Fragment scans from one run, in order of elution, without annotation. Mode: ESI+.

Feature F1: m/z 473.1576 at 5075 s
m/e	RelativeIntensity
101.8661	3
103.0753	10
104.9921	12
116.9676	6
181.0822	5
195.0360	80
214.9944	3
227.0406	4
237.0830	63
253.1421	5
254.9470	3
276.2437	4
296.9435	6
301.1183	4
320.9673	5
361.1567	29
385.1944	4
413.2849	4
417.2190	100
455.4341	4

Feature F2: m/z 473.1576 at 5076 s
m/e	RelativeIntensity
195.0379	14
237.0728	100
287.2706	4
290.9959	4
311.3826	3
366.9713	4
385.2722	5
388.0684	9
391.0512	9
399.2988	5
413.0717	15
414.0375	6
415.2291	10
416.3339	7
417.2734	93
429.4451	5
431.3420	4
454.5189	7
455.4358	27
456.4645	5

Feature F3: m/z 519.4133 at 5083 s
m/e	RelativeIntensity
179.0258	3
277.0970	3
283.2030	6
311.2035	9
313.1526	4
319.0897	3
325.2867	5
355.1344	5
363.3629	6
387.2744	5
401.3246	3
423.5143	3
431.3311	10
433.8403	11
434.7796	7
437.2298	14
443.2791	7
444.4221	4
445.3497	13
447.3814	6
457.2068	5
459.2590	40
460.1984	3
461.2300	27
473.3919	7
475.3629	8
476.5393	6
477.4178	5
481.1011	4
483.4471	12
484.2552	4
487.4680	3
491.5968	4
501.4276	100
502.4159	20
510.9893	5

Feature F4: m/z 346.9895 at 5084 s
m/e	RelativeIntensity
123.0867	8
135.0301	8
161.0202	7
163.0669	8
179.1546	13
186.9214	22
201.0734	9
205.1952	9
206.1453	9
209.1121	13
229.0922	6
231.0937	7
233.1880	7
246.3046	7
259.2526	11
262.1016	22
263.1667	16
264.1398	15
265.0684	31
273.3281	9
277.2525	6
285.2289	18
287.1631	53
289.1842	39
291.3088	10
301.3304	15
302.2717	8
303.2588	9
304.1774	7
305.1994	28
306.0391	15
311.2475	12
312.2763	6
319.2861	17
329.2137	100
330.2098	41

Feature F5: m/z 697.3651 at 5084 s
m/e	RelativeIntensity
95.9351	5
133.0865	10
190.0855	6
311.2943	100
311.7277	7
312.2965	26
315.1188	5
340.0022	7
378.1268	6
464.3288	6
571.3994	5
577.5172	10

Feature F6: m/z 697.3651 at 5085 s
m/e	RelativeIntensity
311.3379	100
312.3067	7
327.2167	6
340.0761	5
379.4054	6
409.4430	6
439.3900	11
461.4104	6
469.3248	10
483.3427	7
497.2325	7
507.4349	9
521.3196	6
523.4540	6
537.3974	6
553.6253	6
559.6093	5
567.5134	10
570.1326	5
580.5951	6
593.4307	6
599.5864	28
612.1264	20
613.0921	12
615.2318	16
623.5093	5
636.9401	10
637.6258	44
639.1671	75
640.2438	8
653.5980	13
655.5238	9
661.4092	16
678.6947	29
679.7964	56
680.5329	57

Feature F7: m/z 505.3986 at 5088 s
m/e	RelativeIntensity
291.2621	4
347.3314	3
351.4058	4
365.3728	3
417.3445	5
418.3346	4
420.1331	11
421.1797	8
423.2064	17
427.6963	4
433.3407	5
444.4510	3
445.3743	30
446.3142	8
447.2443	16
448.1619	7
459.5395	6
460.5136	4
461.4060	4
462.1782	4
463.2494	6
469.2179	14
476.9109	5
486.4955	6
487.4797	100
488.4099	20
489.3765	3
496.8737	27
497.5382	8

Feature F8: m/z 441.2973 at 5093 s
m/e	RelativeIntensity
123.0282	8
136.9605	10
195.0867	9
197.1863	6
209.0767	7
217.0940	15
227.1289	7
251.1649	15
253.1864	10
259.1204	27
267.1552	10
269.2598	9
279.2134	6
283.2484	7
295.2525	8
301.2449	17
309.2219	27
311.2000	30
313.3657	9
315.2446	30
335.0125	8
348.7365	15
353.3508	9
356.0846	13
357.2130	14
359.0332	41
367.2348	30
381.1999	91
382.3419	18
383.1441	35
385.1770	12
398.9340	18
405.4072	11
422.7686	7
423.4392	100
424.3582	17

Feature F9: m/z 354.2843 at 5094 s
m/e	RelativeIntensity
102.9655	100
175.0107	48
294.2210	6
296.1737	4
336.2471	24
337.2949	31

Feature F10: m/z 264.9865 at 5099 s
m/e	RelativeIntensity
221.9927	7
222.9768	100
223.9783	18
247.2420	8
264.9869	77

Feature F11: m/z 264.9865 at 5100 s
m/e	RelativeIntensity
83.0816	3
94.9928	6
97.1236	4
109.0533	5
111.0815	3
121.0879	4
123.0131	9
125.0029	3
135.1137	8
137.1145	7
149.1010	7
151.1246	6
163.1629	4
165.1253	4
177.1072	7
181.0605	3
191.1453	4
205.0133	10
219.1298	4
222.1844	4
223.1258	3
246.1759	13
247.1743	100
248.0400	4

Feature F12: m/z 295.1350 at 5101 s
m/e	RelativeIntensity
123.0504	9
137.0754	5
149.0688	4
165.0992	4
177.0962	8
178.9933	14
183.1927	5
191.1657	7
193.1432	4
207.0924	10
221.1449	11
223.1430	3
234.2655	6
235.0992	27
237.1267	36
249.2673	9
253.1288	9
259.1888	9
267.2742	5
276.2808	7
277.2068	100
278.1490	6

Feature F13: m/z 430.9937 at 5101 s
m/e	RelativeIntensity
98.9839	100
104.9921	48
186.9942	3
208.9534	42
210.9499	19
311.2945	65
312.2981	15
320.9175	5
343.0154	11
360.0287	4
361.0242	7

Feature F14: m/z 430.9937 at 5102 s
m/e	RelativeIntensity
105.0184	9
207.2225	6
208.9608	10
210.9902	7
237.1046	22
259.1737	11
273.1228	6
283.2685	4
293.1994	4
299.2069	4
309.0826	4
311.3473	100
312.3081	28
317.1234	4
318.9335	39
320.8925	70
325.1600	6
342.1287	11
343.1723	29
345.2225	4
348.9900	34
353.3148	4
357.3347	5
371.2349	26
372.3458	12
373.1519	17
386.3994	5
387.3169	6
389.2218	6
393.1799	4
395.2888	5
403.3712	5
412.3387	19
413.4118	67
414.4149	9
422.3610	5

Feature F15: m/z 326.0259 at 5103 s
m/e	RelativeIntensity
98.9840	14
153.0699	4
163.0344	3
174.9919	4
216.9884	3
223.9948	24
224.9791	55
233.0364	7
249.9743	11
266.0058	13
266.9869	100
267.0113	20
267.9932	7

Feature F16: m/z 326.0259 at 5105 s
m/e	RelativeIntensity
123.0614	4
133.0730	8
137.0506	8
139.0573	3
175.0475	7
177.1407	7
183.1305	5
195.1794	4
197.0959	18
221.2177	3
227.2121	4
239.1918	7
245.1168	19
251.0817	45
253.1498	12
265.2221	5
266.1582	3
267.0305	100
268.0964	9
269.1177	6
281.2412	3
283.0883	4
284.3235	4
285.2513	11
291.2957	7
299.2733	5
308.2400	11
309.2621	31
310.3304	8

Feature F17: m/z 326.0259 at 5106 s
m/e	RelativeIntensity
86.0805	3
123.1092	3
137.0192	5
167.0248	4
179.1178	3
181.0676	7
182.0369	5
193.0879	5
208.0645	5
212.1406	3
222.1472	5
233.1502	4
237.2800	6
238.1534	3
241.0277	8
244.1111	5
252.2038	4
253.1847	4
263.1538	8
265.2729	23
266.0932	100
267.0940	43
268.1842	5
279.2583	6
280.2245	5
283.0482	6
284.2358	8
289.3309	3
290.2255	4
291.2475	3
297.0862	3
307.3481	56
308.3076	79
309.2324	23

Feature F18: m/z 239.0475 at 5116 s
m/e	RelativeIntensity
124.0981	4
133.0368	5
138.1293	3
165.0196	4
177.0998	4
178.0915	4
178.9822	82
181.1283	4
182.1198	10
193.1257	5
194.9507	51
195.9724	100
196.9743	44
203.0984	3
221.1270	43
222.1437	7

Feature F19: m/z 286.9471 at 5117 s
m/e	RelativeIntensity
105.0068	100
155.0327	6
161.1587	4
180.8046	4
183.1345	5
186.9718	6
204.9470	17
209.8232	4
225.0546	3
226.1922	5
227.0887	20
229.0242	22
243.0455	13
244.1605	13
245.1541	12
251.2441	10
268.2303	13
269.1113	27
270.1862	11

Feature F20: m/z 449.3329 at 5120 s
m/e	RelativeIntensity
85.1111	9
86.1054	4
99.0965	4
100.1174	5
141.1564	19
142.1134	11
179.1302	3
249.2276	3
279.2583	4
289.1209	7
290.2269	21
291.2065	17
295.3083	4
308.3010	5
309.2456	6
347.2547	7
349.1903	4
364.1745	3
365.3519	4
366.1718	3
367.2655	8
375.3366	7
387.4274	8
389.2310	28
390.1668	4
391.2467	14
392.3556	6
393.3086	4
405.4356	8
406.4272	4
407.3974	5
413.4406	15
421.3930	4
431.4275	100
432.4058	10
433.2460	5

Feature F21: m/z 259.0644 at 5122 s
m/e	RelativeIntensity
62.9530	4
90.1037	3
114.9891	5
123.1664	4
138.9794	5
151.0850	4
155.0452	3
156.8779	38
163.0488	6
171.0787	5
173.0976	4
174.0748	4
177.0612	11
198.1601	10
199.0752	13
200.0685	8
201.1974	5
202.1469	5
203.1213	9
205.1423	3
213.1628	6
215.0234	19
216.0747	11
216.9804	100
223.1621	6
227.1610	4
231.2786	6
240.2474	19
241.1069	88
242.1374	30

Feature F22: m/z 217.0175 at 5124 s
m/e	RelativeIntensity
59.0411	6
111.1346	5
115.0353	9
129.0005	5
135.0393	4
155.0038	46
157.0080	100
157.9496	18
159.1469	5
161.1325	10
171.1521	5
173.0435	42
175.1613	8
175.9943	13
180.1121	4
198.9592	51

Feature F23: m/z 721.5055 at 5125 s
m/e	RelativeIntensity
184.0934	16
353.3386	7
397.3653	9
405.3466	12
450.2880	8
469.3585	11
471.4566	7
479.7618	6
483.4359	7
485.3719	19
493.5217	8
531.4288	7
533.4738	7
538.5989	7
552.7526	10
597.5516	10
621.3577	7
636.3452	16
637.3453	17
639.3076	26
640.0598	8
645.6665	7
647.5045	16
660.9166	27
661.5594	59
663.3114	46
664.3270	7
665.6827	9
677.7031	6
679.1352	8
679.9409	8
685.3703	12
686.1570	8
702.4677	24
703.6302	100
704.6787	26

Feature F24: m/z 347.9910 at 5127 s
m/e	RelativeIntensity
80.9915	7
149.0276	5
163.0782	5
177.1292	9
186.9887	24
189.1149	5
195.2328	11
197.1742	6
233.0596	7
235.2879	4
245.1503	3
247.2867	5
249.2549	10
251.2236	5
253.1679	4
261.3218	9
267.0995	32
273.1884	5
275.2514	8
281.0536	4
285.3381	7
287.2169	7
288.2701	9
289.2370	34
291.1351	29
292.2832	7
303.3757	11
304.2758	5
305.2705	18
306.1679	5
307.2405	7
313.2851	12
321.3261	12
330.3373	6
331.2775	100
332.3258	16

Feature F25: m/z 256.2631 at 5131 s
m/e	RelativeIntensity
100.0535	3
110.0998	4
122.9750	7
136.9847	9
138.0410	3
138.9983	3
140.0156	4
156.1253	5
168.1543	6
172.0203	7
174.0903	8
179.1281	6
181.1035	6
182.0718	5
186.9543	3
192.9728	3
195.1453	3
196.0515	30
196.9110	5
198.1394	13
202.2079	3
203.0479	5
210.2246	12
211.1544	9
212.0049	6
213.0178	6
214.1118	33
219.1421	4
220.1412	8
221.2564	15
222.1523	3
226.2063	3
227.2081	5
228.1040	5
238.1305	100
239.1506	67

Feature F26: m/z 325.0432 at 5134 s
m/e	RelativeIntensity
109.0584	3
123.1104	3
137.0779	4
139.1303	4
165.0583	4
179.2134	6
180.9612	17
186.8971	5
193.1102	15
209.1454	5
211.1818	4
223.0803	3
233.2275	4
237.1173	7
241.0956	5
243.0309	8
251.0082	11
263.2395	3
264.1276	8
265.0025	87
265.9607	23
267.0175	23
279.2346	8
281.1221	4
282.1656	5
283.1857	10
289.2412	11
306.2218	24
307.2126	100
308.1454	10

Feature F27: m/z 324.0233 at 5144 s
m/e	RelativeIntensity
121.0567	6
123.0889	12
137.0223	8
175.1525	7
179.0672	22
179.9668	14
209.1465	13
210.0719	6
212.1052	7
221.1520	7
235.0989	11
236.0370	7
237.1677	7
239.0476	25
246.2014	7
249.2458	6
250.2658	6
251.1642	6
261.2665	14
262.2670	15
263.1156	19
264.1171	77
264.9547	47
266.0749	27
268.3144	6
277.2235	8
280.2397	16
282.1267	26
287.1512	8
288.1922	8
289.2173	6
296.2109	6
304.3274	8
305.1955	84
306.1982	100
307.2063	48

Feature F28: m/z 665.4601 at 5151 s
m/e	RelativeIntensity
137.1524	3
207.1810	3
268.0281	4
338.3763	4
352.3933	100
353.3964	20
356.3905	12
357.0002	3
440.2035	11
441.2077	12
495.2673	13
496.2696	57
497.2721	81
548.8677	12
552.3320	23
553.3355	49
566.8680	4
567.3452	3
609.3947	10
646.7214	36
647.7230	18
654.2093	4

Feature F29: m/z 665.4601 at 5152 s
m/e	RelativeIntensity
352.4052	4
552.4169	9
553.4145	14
605.4983	5
607.1222	9
608.4918	24
609.4528	100
646.8464	12
647.6525	20
648.6735	5

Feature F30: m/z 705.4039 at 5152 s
m/e	RelativeIntensity
184.0733	24
259.0648	100
469.3283	31
579.3583	8

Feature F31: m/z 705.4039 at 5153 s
m/e	RelativeIntensity
184.0645	6
259.0294	60
469.3752	100
579.4815	24
580.4746	3
617.5223	3
620.2341	5
623.5122	5
644.7881	4
645.5361	16
646.6108	4
647.4613	8
686.7938	14
687.7243	25
688.5595	5

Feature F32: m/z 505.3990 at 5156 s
m/e	RelativeIntensity
181.0875	3
251.1316	5
255.1575	3
259.0042	5
261.2715	3
267.2651	3
277.1073	4
295.2077	5
307.3412	4
311.2899	5
340.9703	5
351.4243	6
361.3047	4
375.3785	6
379.1994	3
411.2362	3
417.3777	7
419.9965	13
421.2368	8
423.2309	24
429.3663	3
431.3188	7
445.2633	29
446.1599	5
447.2546	22
459.4969	3
461.4966	9
462.3045	6
463.2384	5
469.4749	11
487.3729	100
488.4485	39
496.7016	32
497.4741	7

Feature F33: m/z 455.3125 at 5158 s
m/e	RelativeIntensity
123.0301	7
185.1134	8
251.2409	7
258.9884	7
265.2724	7
267.0522	13
269.0816	10
273.2348	13
281.2222	12
295.2297	8
315.1750	42
316.2237	7
323.2549	15
325.2398	26
329.1822	30
339.3002	7
359.0776	25
367.3329	26
369.2194	13
370.0441	26
371.0695	24
373.0939	76
374.0470	7
377.2784	8
381.2879	32
383.2775	9
395.1306	76
396.4200	9
397.4012	28
409.3720	7
411.2778	17
413.1774	16
419.3824	26
437.4413	100
438.3560	22
446.9121	9

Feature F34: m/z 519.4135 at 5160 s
m/e	RelativeIntensity
253.2267	5
255.1301	6
281.0938	7
283.1523	5
311.2190	5
323.1687	4
333.3692	6
349.2047	4
359.2861	5
361.3530	4
365.3519	4
387.3329	9
393.3441	4
412.9151	5
431.5001	8
433.4533	4
434.2139	11
437.2297	22
438.2266	5
445.4061	10
457.5076	13
459.2821	45
460.1307	8
461.3891	28
462.5030	6
473.4165	7
475.5442	8
476.3760	5
477.2668	8
483.6938	14
484.4077	4
487.4701	4
497.0527	3
501.4748	100
502.4741	21
503.1779	6

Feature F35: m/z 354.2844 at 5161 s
m/e	RelativeIntensity
102.9750	100
175.0564	57
294.2465	6
318.2767	3
336.1612	19
337.2502	30

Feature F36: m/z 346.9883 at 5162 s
m/e	RelativeIntensity
100.9324	5
149.1009	6
186.9171	24
189.1188	13
191.1507	12
199.1041	5
203.1207	12
205.1543	11
207.1764	5
209.0071	6
219.2026	7
229.1661	9
230.7536	7
235.2390	7
241.2073	6
245.1032	11
259.3023	7
261.2029	7
262.2004	6
265.0641	21
269.2654	5
283.3095	9
285.2815	8
286.1327	11
287.1002	34
289.1312	26
301.2821	14
303.3221	13
305.1349	31
305.9329	13
311.3126	8
319.3039	18
328.3544	9
329.3968	100
330.2410	19
337.9972	5

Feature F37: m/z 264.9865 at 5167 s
m/e	RelativeIntensity
221.9926	7
222.9766	100
223.9780	19
247.2419	8
264.9867	81

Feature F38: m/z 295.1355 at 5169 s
m/e	RelativeIntensity
97.1288	3
123.1433	7
137.1377	5
151.1989	3
157.0587	3
159.1943	3
164.9596	3
179.0505	11
181.1020	6
197.2382	3
207.0952	5
211.1723	4
221.2124	7
231.2869	3
234.2232	4
235.1301	27
236.0804	5
237.0795	34
239.1680	7
249.2626	12
251.1780	4
253.2352	6
259.3013	11
277.2206	100
278.2209	11

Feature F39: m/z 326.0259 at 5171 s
m/e	RelativeIntensity
98.9840	15
163.0339	4
174.9920	4
216.9886	4
223.9947	25
224.9789	53
233.0363	7
249.9742	11
266.0056	13
266.9868	100
267.0113	19
267.9931	6

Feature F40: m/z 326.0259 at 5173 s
m/e	RelativeIntensity
123.0473	5
133.1191	8
137.1099	7
163.0087	5
164.1756	5
165.1293	3
175.0191	6
177.1469	7
183.0786	5
197.1276	13
221.1742	5
223.2463	5
239.1591	6
241.1859	4
245.1222	17
250.9868	42
252.2465	4
253.2450	13
267.0569	100
268.1113	10
269.1251	5
279.2652	4
281.2074	3
283.1967	4
285.2198	7
291.1633	8
308.2520	16
309.2058	44
310.2646	11

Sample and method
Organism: Homo sapiens
Instrument: LTQ Orbitrap Velos
Study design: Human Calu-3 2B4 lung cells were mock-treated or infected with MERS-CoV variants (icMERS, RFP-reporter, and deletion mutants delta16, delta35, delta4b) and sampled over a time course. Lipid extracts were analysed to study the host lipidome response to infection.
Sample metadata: method: lipidomics, positive mode; treatment: MERS-CoV delta35 mutant infection; time: 18 hours; material: Calu-3 2B4 cells
Dataset: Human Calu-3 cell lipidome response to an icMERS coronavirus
